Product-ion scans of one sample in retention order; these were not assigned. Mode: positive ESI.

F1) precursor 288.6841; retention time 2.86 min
|Product m/z|norm. int.|
|---:|---:|
|269.1545|7|
|252.1463|6|
|251.1543|22|
|247.0709|5|
|234.1240|6|
|224.1548|11|
|223.1569|39|
|203.0238|5|
|199.0833|8|
|188.1226|9|
|178.1365|36|
|155.0798|6|
|151.9603|7|
|150.0960|9|
|146.0552|6|
|144.0516|7|
|116.0716|27|
|111.0831|8|
|110.0717|100|
|86.0979|10|
|83.0634|7|
|70.0679|11|

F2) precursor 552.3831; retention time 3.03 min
|Product m/z|norm. int.|
|---:|---:|
|552.3880|2|
|458.0834|3|
|441.1891|2|
|439.2929|3|
|426.0583|3|
|416.9244|3|
|342.2558|4|
|325.2271|2|
|324.2359|10|
|316.1461|3|
|306.2231|4|
|269.0605|4|
|255.1716|4|
|244.1242|3|
|230.1595|14|
|229.1549|100|
|212.1424|4|
|211.1443|34|
|183.1512|21|
|143.1123|3|
|86.0996|2|
|70.0673|4|

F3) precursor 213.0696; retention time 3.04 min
|Product m/z|norm. int.|
|---:|---:|
|213.0667|100|
|199.0475|7|
|197.0650|6|
|196.0552|9|
|195.0580|39|
|186.0849|18|
|185.0696|98|
|184.0708|6|
|169.0742|7|
|168.0398|8|
|167.0589|39|
|166.1202|5|
|166.0298|7|
|157.0706|8|
|156.0895|6|
|142.0544|6|
|140.0531|31|
|130.0651|18|
|127.0443|7|
|96.0468|8|
|84.9561|8|

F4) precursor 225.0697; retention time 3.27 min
|Product m/z|norm. int.|
|---:|---:|
|225.0665|18|
|208.0589|9|
|207.0530|39|
|198.0774|7|
|197.0795|11|
|190.0157|6|
|184.0707|7|
|181.0514|3|
|180.0638|25|
|179.0599|100|
|178.0331|8|
|170.0602|7|
|166.0709|5|
|159.0739|9|
|153.0466|7|
|152.0440|7|
|150.0336|7|
|133.0477|6|

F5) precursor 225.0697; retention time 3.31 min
|Product m/z|norm. int.|
|---:|---:|
|208.0566|10|
|207.0594|24|
|197.0742|16|
|196.0908|4|
|195.8856|4|
|181.0695|5|
|180.0663|17|
|179.0619|100|
|172.0543|5|
|171.0581|6|
|170.9691|5|
|159.0625|4|
|155.1512|5|
|154.9925|5|
|152.0522|12|
|130.0359|5|
|120.0455|6|
|116.0293|4|

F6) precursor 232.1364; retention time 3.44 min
|Product m/z|norm. int.|
|---:|---:|
|232.1362|100|
|230.1634|11|
|200.1099|9|
|199.0923|12|
|188.0746|5|
|187.0969|7|
|186.0929|29|
|176.0739|10|
|175.0620|30|
|172.0738|14|
|162.0526|14|
|160.0723|7|
|159.0692|70|
|158.0684|12|
|147.0583|9|
|146.0629|10|
|130.0650|12|
|121.0672|7|
|77.0539|7|

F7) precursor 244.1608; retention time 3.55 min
|Product m/z|norm. int.|
|---:|---:|
|242.1575|33|
|212.1239|20|
|188.0701|16|
|186.0811|14|
|185.0806|14|
|184.0754|41|
|176.0654|15|
|175.1194|16|
|172.0807|49|
|171.0858|17|
|167.0744|17|
|162.0579|29|
|160.0751|22|
|159.0688|100|
|158.0581|17|
|155.0718|15|
|146.0629|13|
|144.0363|17|
|134.9365|23|
|132.0790|17|
|130.0650|13|
|92.0601|18|

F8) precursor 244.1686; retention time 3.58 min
|Product m/z|norm. int.|
|---:|---:|
|244.1684|100|
|242.1532|4|
|202.0895|8|
|196.9976|6|
|186.0834|7|
|185.0872|13|
|184.0747|25|
|177.0394|7|
|175.0630|12|
|174.0593|13|
|173.0845|9|
|172.0746|24|
|167.0827|5|
|160.0643|6|
|159.0685|54|
|158.0626|10|
|146.0552|10|
|133.0551|7|
|130.0650|10|

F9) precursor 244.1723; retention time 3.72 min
|Product m/z|norm. int.|
|---:|---:|
|244.1695|100|
|242.1564|16|
|214.0777|5|
|200.1097|3|
|199.0850|5|
|197.1005|5|
|188.0786|3|
|186.0842|11|
|185.0836|4|
|184.0732|23|
|175.0670|5|
|174.0775|5|
|173.0838|7|
|172.0750|32|
|169.0823|3|
|168.0840|3|
|162.0540|10|
|160.0761|6|
|159.0675|67|
|146.0627|4|
|133.0623|3|
|121.0882|3|

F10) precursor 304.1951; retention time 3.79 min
|Product m/z|norm. int.|
|---:|---:|
|304.1989|11|
|301.1970|8|
|287.1837|7|
|286.1815|100|
|284.1687|15|
|198.0830|8|
|188.0702|16|
|186.0511|8|
|183.0603|8|
|175.0384|9|
|174.0583|8|
|172.0794|7|
|160.0723|9|
|159.0724|11|
|158.0706|7|
|156.0497|7|
|147.0738|12|
|146.0552|7|
|145.0556|8|
|143.0741|8|
|141.9784|8|
|118.0635|8|

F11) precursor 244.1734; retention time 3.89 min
|Product m/z|norm. int.|
|---:|---:|
|244.1696|100|
|242.1518|12|
|214.1243|2|
|198.0861|3|
|186.0830|8|
|185.0802|12|
|184.0750|24|
|175.0644|3|
|173.0778|6|
|172.0774|23|
|170.0588|2|
|169.0823|2|
|168.0755|4|
|160.0732|9|
|159.0692|55|
|158.0604|5|
|146.0491|1|
|132.0789|2|
|131.0699|3|
|130.0635|1|
|119.0697|2|
|116.0292|2|

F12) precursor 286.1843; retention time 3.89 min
|Product m/z|norm. int.|
|---:|---:|
|226.1239|44|
|225.1090|28|
|213.1088|29|
|199.0921|47|
|198.0933|76|
|192.0240|29|
|189.0765|28|
|188.0681|60|
|186.0561|39|
|185.0778|36|
|184.0756|99|
|182.1041|42|
|178.0498|32|
|176.0652|38|
|175.0618|100|
|172.0812|40|
|159.0659|64|
|158.0551|63|
|132.0743|31|
|131.0772|28|
|129.0709|29|
|120.0524|38|

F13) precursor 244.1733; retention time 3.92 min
|Product m/z|norm. int.|
|---:|---:|
|244.1707|100|
|242.1544|10|
|239.9497|1|
|202.0855|1|
|187.0634|2|
|185.0839|7|
|184.0748|13|
|175.0673|1|
|173.0808|4|
|172.0763|22|
|168.0783|2|
|160.0716|10|
|159.0692|72|
|158.0618|4|
|146.0605|3|
|131.0660|1|
|130.0706|2|
|120.0457|1|
|118.0636|1|
|116.0518|1|
|105.0300|1|
|98.0182|1|

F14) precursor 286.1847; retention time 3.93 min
|Product m/z|norm. int.|
|---:|---:|
|286.1814|100|
|270.1806|11|
|226.1340|8|
|199.0901|9|
|198.0955|7|
|196.0822|8|
|188.0721|9|
|187.0665|9|
|186.0832|19|
|185.0841|9|
|184.0772|39|
|183.0691|15|
|175.0640|19|
|174.0585|16|
|172.0823|13|
|171.0673|11|
|162.0575|18|
|160.0667|11|
|159.0672|41|
|158.0628|8|
|147.0722|19|
|93.0597|8|

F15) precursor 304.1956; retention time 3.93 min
|Product m/z|norm. int.|
|---:|---:|
|294.1372|8|
|287.1912|32|
|286.1805|100|
|238.1069|8|
|214.0919|8|
|210.0405|6|
|200.0677|9|
|198.0952|17|
|196.0732|8|
|186.0515|7|
|184.0835|10|
|183.0691|6|
|176.0730|9|
|173.0760|11|
|172.0712|6|
|162.0560|9|
|160.0725|5|
|159.0645|19|
|158.0611|17|
|156.0817|5|
|132.0426|7|
|130.0579|9|

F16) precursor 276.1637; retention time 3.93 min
|Product m/z|norm. int.|
|---:|---:|
|274.1811|42|
|273.2026|9|
|216.0973|6|
|205.0727|8|
|203.0876|12|
|202.0986|9|
|192.0686|6|
|189.0682|6|
|188.0710|16|
|187.1013|6|
|186.0566|7|
|178.0485|20|
|176.0620|9|
|175.0624|100|
|172.0796|7|
|162.0543|6|
|159.0717|29|
|158.0734|8|
|147.0662|13|
|146.0554|11|
|144.0748|7|
|122.0723|6|

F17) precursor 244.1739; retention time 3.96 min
|Product m/z|norm. int.|
|---:|---:|
|244.1709|100|
|242.1547|5|
|212.9236|1|
|188.0767|1|
|187.0580|1|
|186.0651|1|
|185.0845|3|
|184.0764|4|
|177.2265|1|
|173.0792|3|
|172.0772|16|
|161.0763|1|
|160.0747|10|
|159.0688|57|
|158.0580|3|
|146.0572|1|
|145.0556|1|
|131.0731|1|
|130.0687|3|
|117.0548|1|
|105.0662|1|
|104.0461|1|

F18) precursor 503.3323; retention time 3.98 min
|Product m/z|norm. int.|
|---:|---:|
|409.1657|14|
|385.0724|6|
|355.0014|9|
|279.0961|15|
|261.1641|5|
|260.1656|75|
|245.1713|23|
|244.1705|100|
|242.1600|7|
|230.1199|7|
|221.0354|14|
|172.0714|7|
|159.0663|8|
|156.0739|12|
|146.0248|6|

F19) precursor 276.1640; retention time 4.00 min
|Product m/z|norm. int.|
|---:|---:|
|276.1642|47|
|274.1811|66|
|273.2058|29|
|258.1530|9|
|231.1161|10|
|228.0930|12|
|216.1031|18|
|215.9844|10|
|202.0835|18|
|189.0742|19|
|188.0729|15|
|186.0474|11|
|182.0524|8|
|177.0686|8|
|176.0677|21|
|175.0633|100|
|172.0791|9|
|162.0571|18|
|159.0738|9|
|147.0647|34|
|146.0610|25|
|67.0567|9|

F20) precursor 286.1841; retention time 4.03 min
|Product m/z|norm. int.|
|---:|---:|
|284.1996|12|
|270.1858|15|
|213.0998|13|
|202.0867|19|
|199.0943|18|
|198.0893|79|
|197.0770|19|
|188.0701|14|
|187.0905|12|
|185.0869|12|
|184.0757|61|
|183.0712|17|
|176.0676|21|
|175.0583|66|
|172.0760|35|
|162.0593|15|
|161.0764|15|
|159.0672|100|
|158.0571|19|
|146.0613|36|
|132.0424|13|
|131.0723|19|

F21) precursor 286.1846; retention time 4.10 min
|Product m/z|norm. int.|
|---:|---:|
|286.1814|100|
|284.1930|10|
|212.1093|15|
|202.0835|11|
|199.0951|14|
|198.0914|36|
|197.0831|8|
|188.0733|18|
|185.0840|16|
|184.0728|46|
|183.0657|25|
|180.0717|7|
|175.0622|42|
|174.0600|14|
|173.0818|7|
|172.0742|12|
|162.0570|16|
|160.0792|9|
|159.0674|68|
|158.0623|27|
|146.0667|8|
|132.0425|7|

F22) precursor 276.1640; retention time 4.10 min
|Product m/z|norm. int.|
|---:|---:|
|276.1604|29|
|274.1832|48|
|273.2106|6|
|202.0894|19|
|189.0774|7|
|188.0737|15|
|186.0873|6|
|184.0743|3|
|178.0540|4|
|177.0388|3|
|176.0662|14|
|175.0633|100|
|174.0602|8|
|173.1011|5|
|172.0760|4|
|162.0543|5|
|160.0427|5|
|159.0662|12|
|150.0728|4|
|147.0662|14|
|146.0626|15|
|133.0478|6|

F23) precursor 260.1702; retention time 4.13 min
|Product m/z|norm. int.|
|---:|---:|
|202.0842|2|
|190.0804|2|
|189.0770|6|
|188.0704|24|
|177.0668|2|
|176.0671|17|
|175.0640|100|
|174.0552|2|
|172.0748|2|
|162.0550|3|
|159.0673|5|
|158.0589|1|
|148.0703|2|
|147.0688|23|
|146.0607|17|
|133.0545|2|
|130.0662|3|

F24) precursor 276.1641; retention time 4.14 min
|Product m/z|norm. int.|
|---:|---:|
|276.1617|27|
|274.1812|74|
|273.2060|10|
|252.0144|4|
|239.1302|4|
|216.1061|4|
|214.1214|6|
|202.0846|14|
|200.0646|5|
|189.0843|5|
|188.0722|5|
|186.0853|8|
|176.0654|21|
|175.0625|100|
|173.0923|4|
|172.0772|16|
|162.0471|5|
|159.0689|18|
|147.0719|16|
|146.0589|10|
|133.0549|4|
|93.0533|4|

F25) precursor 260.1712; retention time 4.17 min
|Product m/z|norm. int.|
|---:|---:|
|202.0842|2|
|189.0773|6|
|188.0706|29|
|186.0600|3|
|177.0693|2|
|176.0669|18|
|175.0639|100|
|174.0545|3|
|162.0537|2|
|161.0482|2|
|159.0685|2|
|148.0716|4|
|147.0686|22|
|146.0604|18|
|133.0524|3|
|130.0664|2|

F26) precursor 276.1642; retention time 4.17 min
|Product m/z|norm. int.|
|---:|---:|
|276.1636|13|
|274.1792|73|
|217.0697|4|
|203.0866|4|
|202.0878|9|
|200.0689|3|
|189.0671|4|
|188.0699|43|
|187.0915|3|
|186.0926|11|
|178.9434|3|
|176.0734|12|
|175.0628|100|
|173.0808|4|
|172.0806|11|
|162.0540|4|
|161.0512|5|
|159.0666|22|
|147.0646|7|
|146.0577|4|
|96.9981|4|
|94.0640|3|

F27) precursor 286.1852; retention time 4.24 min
|Product m/z|norm. int.|
|---:|---:|
|240.1404|12|
|212.1099|13|
|202.0917|9|
|200.0733|9|
|199.0967|16|
|198.0904|93|
|189.0749|9|
|188.0702|20|
|185.0872|15|
|184.0770|64|
|183.0672|60|
|176.0705|10|
|175.0629|42|
|174.0557|13|
|173.0810|10|
|172.0753|27|
|162.0569|45|
|160.0749|15|
|159.0679|100|
|158.0592|25|
|156.0779|9|
|146.0585|13|

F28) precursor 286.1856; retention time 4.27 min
|Product m/z|norm. int.|
|---:|---:|
|286.1814|100|
|240.1381|10|
|212.1088|9|
|202.0855|6|
|201.0769|7|
|199.0951|11|
|198.0905|53|
|197.0798|7|
|188.0706|24|
|186.0778|7|
|185.0807|16|
|184.0767|47|
|183.0680|22|
|176.0695|7|
|175.0629|33|
|174.0520|9|
|172.0759|21|
|162.0565|21|
|160.0734|10|
|159.0688|67|
|158.0583|13|
|146.0593|11|

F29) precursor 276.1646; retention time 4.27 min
|Product m/z|norm. int.|
|---:|---:|
|276.1612|39|
|274.1823|56|
|273.2011|5|
|231.1187|2|
|216.1031|3|
|203.0916|2|
|202.0853|16|
|189.0751|6|
|188.0705|13|
|186.0884|6|
|177.0646|2|
|176.0675|6|
|175.0634|100|
|173.0766|3|
|172.0774|5|
|162.0548|9|
|161.0482|2|
|160.0694|4|
|159.0681|19|
|158.0641|2|
|147.0697|12|
|146.0610|14|

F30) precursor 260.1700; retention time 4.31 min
|Product m/z|norm. int.|
|---:|---:|
|260.1660|100|
|258.1515|10|
|202.0920|1|
|201.0795|1|
|190.0825|1|
|189.0757|3|
|188.0707|14|
|187.0572|3|
|186.0550|19|
|176.0669|7|
|175.0636|46|
|174.0528|2|
|172.0769|1|
|162.0544|2|
|160.0703|1|
|159.0697|2|
|148.0721|2|
|147.0683|12|
|146.0605|7|
|133.0518|1|
|130.0679|1|
|104.0521|1|

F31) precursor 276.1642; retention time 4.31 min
|Product m/z|norm. int.|
|---:|---:|
|276.1602|29|
|274.1810|77|
|273.2029|7|
|230.1212|4|
|202.0893|24|
|189.0792|5|
|188.0703|15|
|187.0958|3|
|186.0899|12|
|176.0666|8|
|175.0630|100|
|174.0697|3|
|173.0786|4|
|172.0776|8|
|162.0551|7|
|160.0716|9|
|159.0672|40|
|158.0602|4|
|148.0744|4|
|147.0684|13|
|146.0594|8|
|130.0625|4|

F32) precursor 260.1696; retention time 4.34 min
|Product m/z|norm. int.|
|---:|---:|
|260.1662|100|
|258.1502|11|
|202.0872|1|
|201.1032|1|
|200.0771|2|
|189.0788|3|
|188.0705|10|
|187.0590|2|
|186.0558|19|
|176.0683|5|
|175.0633|45|
|174.0530|2|
|162.0527|2|
|160.0683|1|
|159.0696|3|
|158.0612|2|
|148.0721|3|
|147.0681|10|
|146.0604|11|
|130.0663|2|
|119.0708|1|
|118.0672|1|

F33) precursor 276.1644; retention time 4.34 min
|Product m/z|norm. int.|
|---:|---:|
|276.1620|27|
|274.1818|100|
|273.2014|9|
|230.1199|4|
|216.1043|4|
|202.0883|15|
|189.0784|5|
|188.0700|25|
|187.0941|5|
|186.0898|17|
|178.0497|6|
|176.0667|9|
|175.0623|91|
|173.0752|9|
|172.0797|7|
|162.0533|6|
|160.0705|6|
|159.0688|38|
|158.0642|6|
|147.0653|9|
|146.0607|19|
|144.0486|5|

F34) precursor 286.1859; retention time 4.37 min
|Product m/z|norm. int.|
|---:|---:|
|286.1823|100|
|240.1401|8|
|226.1213|9|
|212.1065|7|
|199.0962|9|
|198.0918|56|
|188.0704|7|
|186.0833|19|
|185.0843|10|
|184.0767|50|
|183.0688|12|
|176.0712|9|
|175.0638|27|
|174.0562|7|
|173.0795|5|
|172.0755|20|
|171.0674|5|
|162.0557|25|
|160.0735|9|
|159.0682|81|
|158.0604|18|
|146.0604|11|

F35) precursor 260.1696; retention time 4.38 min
|Product m/z|norm. int.|
|---:|---:|
|260.1660|100|
|258.1504|9|
|236.9963|1|
|218.1161|1|
|202.0866|2|
|200.0984|1|
|189.0754|2|
|188.0705|16|
|187.0579|4|
|186.0549|13|
|176.0664|7|
|175.0634|47|
|174.0566|2|
|172.0804|1|
|162.0459|1|
|160.0692|1|
|159.0679|4|
|148.0707|2|
|147.0684|14|
|146.0590|5|
|132.0423|1|
|130.0701|1|

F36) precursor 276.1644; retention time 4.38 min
|Product m/z|norm. int.|
|---:|---:|
|276.1645|13|
|274.1814|100|
|273.2028|13|
|227.1027|3|
|203.0936|2|
|202.0861|8|
|190.0771|2|
|189.0785|6|
|188.0729|7|
|187.0898|2|
|186.0920|6|
|176.0674|8|
|175.0628|67|
|174.0631|3|
|173.0757|8|
|172.0787|5|
|162.0569|6|
|160.0723|7|
|159.0679|36|
|158.0650|4|
|147.0677|15|
|146.0607|7|

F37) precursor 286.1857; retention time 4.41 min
|Product m/z|norm. int.|
|---:|---:|
|240.1399|11|
|226.1223|12|
|212.1068|18|
|202.0856|8|
|199.0971|17|
|198.0914|68|
|188.0714|14|
|186.0791|11|
|185.0819|24|
|184.0755|69|
|183.0698|39|
|176.0710|13|
|175.0637|33|
|174.0562|11|
|173.0815|7|
|172.0763|34|
|162.0551|46|
|160.0742|15|
|159.0684|100|
|158.0610|25|
|146.0605|15|
|130.0652|8|

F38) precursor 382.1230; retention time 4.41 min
|Product m/z|norm. int.|
|---:|---:|
|382.1195|73|
|369.1018|7|
|368.0994|18|
|367.0958|100|
|355.1326|7|
|354.1244|12|
|341.1000|8|
|339.0953|28|
|338.0896|11|
|326.1281|25|
|312.1053|13|
|311.1080|14|
|310.0945|17|
|309.0894|6|
|270.1908|6|
|269.9498|7|
|269.0918|8|
|264.1234|8|
|241.0763|6|
|226.1721|10|
|209.0714|7|
|143.0741|7|

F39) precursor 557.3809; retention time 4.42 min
|Product m/z|norm. int.|
|---:|---:|
|386.9499|6|
|313.0482|8|
|297.2167|5|
|290.2146|5|
|289.1977|12|
|288.1977|33|
|287.1855|28|
|286.1780|100|
|276.1641|5|
|273.2039|8|
|272.1994|40|
|271.1887|19|
|270.1862|74|
|268.1724|5|
|264.1377|5|
|254.1441|4|
|245.1210|5|
|215.0863|6|
|198.1132|5|
|147.0738|5|
|140.0634|5|
|87.0425|5|

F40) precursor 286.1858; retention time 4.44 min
|Product m/z|norm. int.|
|---:|---:|
|268.1690|9|
|240.1389|14|
|226.1222|10|
|212.1053|14|
|199.0962|12|
|198.0919|100|
|188.0718|19|
|186.0797|10|
|185.0827|36|
|184.0766|87|
|183.0682|33|
|176.0715|9|
|175.0637|30|
|174.0579|11|
|172.0750|33|
|171.0726|7|
|162.0561|33|
|160.0753|12|
|159.0689|93|
|158.0611|28|
|156.0809|12|
|146.0593|11|

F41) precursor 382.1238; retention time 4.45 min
|Product m/z|norm. int.|
|---:|---:|
|382.1182|68|
|368.0935|18|
|367.0956|100|
|354.1258|10|
|352.1100|5|
|340.0992|8|
|339.0996|43|
|338.0905|18|
|326.1172|8|
|325.1223|5|
|313.1044|4|
|311.1041|24|
|310.0963|25|
|270.1801|4|
|237.0649|5|
|235.1355|5|
|232.0765|4|
|228.0161|5|
|223.0196|7|
|210.0770|4|
|209.0160|5|
|99.0429|5|

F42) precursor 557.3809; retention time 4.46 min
|Product m/z|norm. int.|
|---:|---:|
|508.4109|5|
|479.2491|4|
|369.2028|4|
|348.0331|5|
|298.1512|4|
|292.1504|7|
|288.1968|30|
|287.1837|21|
|286.1805|89|
|285.0389|4|
|284.1958|8|
|277.0649|4|
|273.2000|17|
|272.1996|56|
|271.1809|17|
|270.1874|100|
|258.1633|4|
|244.1239|4|
|212.1051|3|
|197.1006|4|
|185.0750|4|
|185.0143|4|

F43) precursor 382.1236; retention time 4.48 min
|Product m/z|norm. int.|
|---:|---:|
|368.0959|21|
|367.0922|100|
|366.7625|4|
|355.1270|5|
|354.1212|7|
|353.1115|7|
|340.1084|14|
|339.0961|43|
|338.0977|15|
|325.1213|4|
|324.1280|4|
|321.0712|4|
|317.0975|5|
|313.1003|4|
|312.1169|12|
|311.1080|42|
|310.0943|15|
|309.0945|4|
|283.0911|4|
|232.1050|4|
|107.0576|4|
|101.9433|7|

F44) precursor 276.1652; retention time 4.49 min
|Product m/z|norm. int.|
|---:|---:|
|276.1641|4|
|274.1826|100|
|273.2043|26|
|237.9189|2|
|231.1252|2|
|216.0947|2|
|202.0950|4|
|189.0739|3|
|188.0672|16|
|176.0646|7|
|175.0635|50|
|174.0760|6|
|173.0790|5|
|163.0612|2|
|160.0741|11|
|159.0656|4|
|148.0702|2|
|147.0684|6|
|146.0617|10|
|137.0543|2|
|133.0527|1|
|130.0597|2|

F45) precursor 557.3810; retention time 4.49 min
|Product m/z|norm. int.|
|---:|---:|
|360.9689|4|
|346.1440|5|
|314.2098|4|
|300.1900|4|
|298.2164|3|
|289.1988|10|
|288.1891|43|
|287.1835|14|
|286.1805|78|
|284.1947|15|
|283.2091|3|
|273.2005|18|
|272.1981|100|
|271.1832|19|
|270.1844|96|
|249.0779|6|
|224.0577|3|
|203.9960|4|
|198.0907|4|
|185.0745|4|
|174.0492|4|
|159.0682|5|

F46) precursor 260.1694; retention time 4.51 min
|Product m/z|norm. int.|
|---:|---:|
|258.1539|13|
|214.0958|5|
|202.1794|4|
|190.0721|6|
|189.0745|8|
|188.0704|11|
|186.0590|32|
|177.0727|4|
|176.0690|20|
|175.0631|100|
|172.0728|8|
|168.0309|4|
|162.0536|11|
|159.0685|9|
|158.0621|3|
|148.0721|4|
|147.0684|29|
|146.0593|28|
|133.0546|4|
|130.0695|6|
|119.0764|3|
|118.0619|4|

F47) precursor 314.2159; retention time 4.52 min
|Product m/z|norm. int.|
|---:|---:|
|312.1902|39|
|298.2275|23|
|297.2047|21|
|296.1878|29|
|254.1636|19|
|230.1186|39|
|225.1131|22|
|224.1101|19|
|210.0974|19|
|200.1002|19|
|188.0725|32|
|185.0832|26|
|184.0742|47|
|183.0657|36|
|176.0648|23|
|175.0622|37|
|174.0836|18|
|173.0920|21|
|172.0754|41|
|159.0659|100|
|158.0556|68|
|130.0573|21|

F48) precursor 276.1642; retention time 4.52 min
|Product m/z|norm. int.|
|---:|---:|
|276.1666|12|
|274.1871|100|
|273.2054|83|
|241.0953|3|
|214.1238|3|
|202.0868|11|
|189.0727|4|
|188.0681|26|
|187.0918|5|
|176.0633|8|
|175.0620|78|
|174.0772|5|
|173.0796|15|
|172.0742|9|
|162.0568|8|
|161.0707|10|
|160.0751|14|
|159.0721|7|
|147.0682|13|
|146.0617|5|
|131.0696|3|
|130.0646|5|

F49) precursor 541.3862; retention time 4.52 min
|Product m/z|norm. int.|
|---:|---:|
|507.4903|1|
|423.7181|1|
|376.3891|1|
|288.1974|1|
|284.1969|1|
|274.2047|3|
|273.2024|14|
|272.2011|65|
|271.1881|16|
|270.1842|100|
|267.9106|1|
|263.0916|1|
|243.9740|1|
|186.0818|1|
|184.0753|1|
|172.0788|2|
|160.0718|2|
|159.0653|1|

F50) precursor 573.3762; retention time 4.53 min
|Product m/z|norm. int.|
|---:|---:|
|485.5618|9|
|394.0020|7|
|378.0356|9|
|363.1400|6|
|305.1358|5|
|300.1830|7|
|299.2080|5|
|298.2155|11|
|289.2015|20|
|288.1958|47|
|287.1877|38|
|286.6953|5|
|286.1801|100|
|284.2013|6|
|272.2000|30|
|240.1362|7|
|188.0695|5|
|175.1020|5|
|174.0493|5|
|173.0836|7|
|172.0759|6|
|159.0734|8|

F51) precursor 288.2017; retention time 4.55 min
|Product m/z|norm. int.|
|---:|---:|
|288.1979|100|
|286.1820|22|
|240.1385|2|
|212.1082|2|
|200.1019|2|
|199.0952|3|
|198.0919|11|
|188.0722|5|
|186.0864|9|
|185.0827|5|
|184.0771|9|
|183.0685|5|
|176.0688|3|
|175.0639|12|
|172.0754|8|
|162.0556|10|
|160.0722|4|
|159.0694|27|
|158.0613|5|
|147.0676|2|
|146.0613|3|
|144.0468|2|

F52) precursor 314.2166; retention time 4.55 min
|Product m/z|norm. int.|
|---:|---:|
|289.0321|17|
|272.1955|17|
|248.9781|17|
|224.1097|18|
|217.0725|15|
|198.0952|22|
|188.0740|19|
|186.0878|44|
|185.0868|19|
|184.0786|19|
|183.0631|15|
|176.0715|37|
|175.0625|89|
|174.0498|31|
|173.0805|16|
|172.0762|56|
|162.0553|44|
|160.0712|22|
|159.0648|100|
|158.0650|18|
|147.0620|17|
|115.0495|19|

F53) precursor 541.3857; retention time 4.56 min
|Product m/z|norm. int.|
|---:|---:|
|539.2331|1|
|527.8815|1|
|524.5186|1|
|449.8125|1|
|411.2429|1|
|371.1038|1|
|313.1947|1|
|286.1783|2|
|273.2052|15|
|272.2005|95|
|271.1884|18|
|270.1851|100|
|269.2590|2|
|227.2565|1|
|213.1183|1|
|186.0951|2|
|185.0880|2|
|184.0745|2|
|119.0906|1|

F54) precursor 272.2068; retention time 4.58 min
|Product m/z|norm. int.|
|---:|---:|
|272.2032|100|
|270.1862|22|
|198.0911|1|
|187.0954|1|
|186.0894|5|
|185.0823|13|
|184.0768|22|
|175.0637|1|
|173.0815|4|
|172.0766|19|
|168.0825|3|
|160.0728|6|
|159.0692|30|
|158.0610|1|
|146.0618|1|
|145.0551|1|
|130.0659|1|

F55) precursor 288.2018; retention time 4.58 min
|Product m/z|norm. int.|
|---:|---:|
|288.1977|100|
|286.1827|7|
|270.1866|2|
|214.1227|1|
|200.1037|2|
|198.0903|1|
|188.0718|3|
|187.0952|1|
|186.0900|11|
|184.0762|1|
|176.0686|3|
|175.0637|9|
|174.0606|1|
|173.0806|1|
|172.0752|7|
|162.0561|7|
|160.0706|3|
|159.0684|28|
|158.0607|3|
|147.0688|1|
|146.0589|1|
|130.0673|1|

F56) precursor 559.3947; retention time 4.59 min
|Product m/z|norm. int.|
|---:|---:|
|375.6608|2|
|290.2035|2|
|289.2004|14|
|288.1977|66|
|287.1841|2|
|286.1881|4|
|274.1935|2|
|273.2055|23|
|272.2010|100|
|271.1903|15|
|270.1855|53|
|270.0753|2|
|268.1722|2|
|263.0923|2|
|215.1235|2|
|188.0700|1|
|186.0997|2|
|185.0837|6|
|184.0705|2|
|159.0692|1|
|142.0998|2|
|129.0710|3|

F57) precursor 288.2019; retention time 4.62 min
|Product m/z|norm. int.|
|---:|---:|
|286.1803|24|
|270.1855|6|
|214.1228|5|
|202.0855|2|
|200.0989|3|
|198.0899|3|
|188.0705|10|
|187.0877|5|
|186.0884|35|
|184.0754|3|
|176.0688|8|
|175.0635|35|
|173.0806|5|
|172.0757|24|
|162.0553|33|
|160.0722|12|
|159.0687|100|
|158.0600|11|
|147.0687|7|
|146.0606|7|
|144.0447|4|
|130.0663|3|

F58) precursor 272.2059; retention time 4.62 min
|Product m/z|norm. int.|
|---:|---:|
|270.1845|51|
|200.1030|2|
|198.0946|2|
|188.0740|3|
|187.0921|2|
|186.0763|6|
|185.0824|33|
|184.0767|47|
|177.0437|2|
|175.0622|4|
|174.0848|5|
|173.0808|12|
|172.0760|55|
|168.0803|6|
|161.0716|3|
|160.0713|14|
|159.0685|100|
|158.0636|3|
|156.0788|2|
|146.0621|2|
|145.0565|2|
|130.0672|2|

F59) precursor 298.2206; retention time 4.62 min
|Product m/z|norm. int.|
|---:|---:|
|298.2163|100|
|296.2018|11|
|216.1028|2|
|210.0864|3|
|199.0922|2|
|198.0902|3|
|196.0753|3|
|188.0752|2|
|186.0885|3|
|184.0766|10|
|183.0688|4|
|176.0624|3|
|174.0664|2|
|173.0822|9|
|172.0754|27|
|162.0552|6|
|160.0744|4|
|159.0691|32|
|158.0541|2|
|146.0582|2|
|130.0649|2|
|91.0538|2|

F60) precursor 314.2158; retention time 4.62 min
|Product m/z|norm. int.|
|---:|---:|
|314.2130|100|
|312.1922|8|
|297.2056|8|
|296.1966|25|
|210.0890|15|
|199.0945|14|
|198.0972|13|
|196.0771|8|
|188.0695|27|
|185.0840|10|
|184.0761|39|
|183.0715|12|
|176.0715|9|
|175.0635|23|
|174.0582|9|
|173.0844|8|
|172.0764|32|
|162.0556|21|
|160.0727|17|
|159.0690|53|
|158.0571|25|
|146.0628|13|

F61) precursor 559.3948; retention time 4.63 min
|Product m/z|norm. int.|
|---:|---:|
|427.0058|4|
|299.2199|4|
|298.2101|7|
|290.2005|6|
|289.2094|15|
|288.1958|74|
|286.1783|9|
|276.1534|4|
|274.1844|4|
|273.2087|14|
|272.2015|100|
|271.1916|21|
|270.1860|38|
|250.0554|6|
|245.1036|9|
|203.1055|5|
|199.1012|6|
|169.1072|5|
|162.0541|5|
|159.0658|4|
|154.0812|6|
|146.0628|4|

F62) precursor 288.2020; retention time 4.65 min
|Product m/z|norm. int.|
|---:|---:|
|288.1982|100|
|286.1819|6|
|270.1856|2|
|214.1189|1|
|198.0886|1|
|189.0791|1|
|188.0718|4|
|187.0961|1|
|186.0884|9|
|184.0763|1|
|176.0687|3|
|175.0635|12|
|173.0816|1|
|172.0767|7|
|162.0556|7|
|160.0711|2|
|159.0699|23|
|158.0610|4|
|147.0690|2|
|146.0624|1|
|144.0441|1|
|130.0656|1|

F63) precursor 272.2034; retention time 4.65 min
|Product m/z|norm. int.|
|---:|---:|
|272.2021|100|
|270.1851|50|
|213.1094|1|
|200.0685|2|
|198.0956|1|
|188.0717|2|
|187.0857|2|
|186.0740|4|
|185.0827|21|
|184.0767|33|
|175.0619|6|
|174.0655|2|
|173.0776|7|
|172.0751|25|
|168.0795|9|
|162.0527|1|
|160.0727|8|
|159.0688|44|
|146.0589|1|
|144.0824|2|
|130.0652|3|
|92.0602|1|

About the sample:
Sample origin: Pseudomonas aeruginosa
Acquired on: microTOF LC
Strain: PA14
Genotype: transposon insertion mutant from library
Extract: ethyl acetate/methanol
Dataset: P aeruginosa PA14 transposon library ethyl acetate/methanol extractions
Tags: proteomics
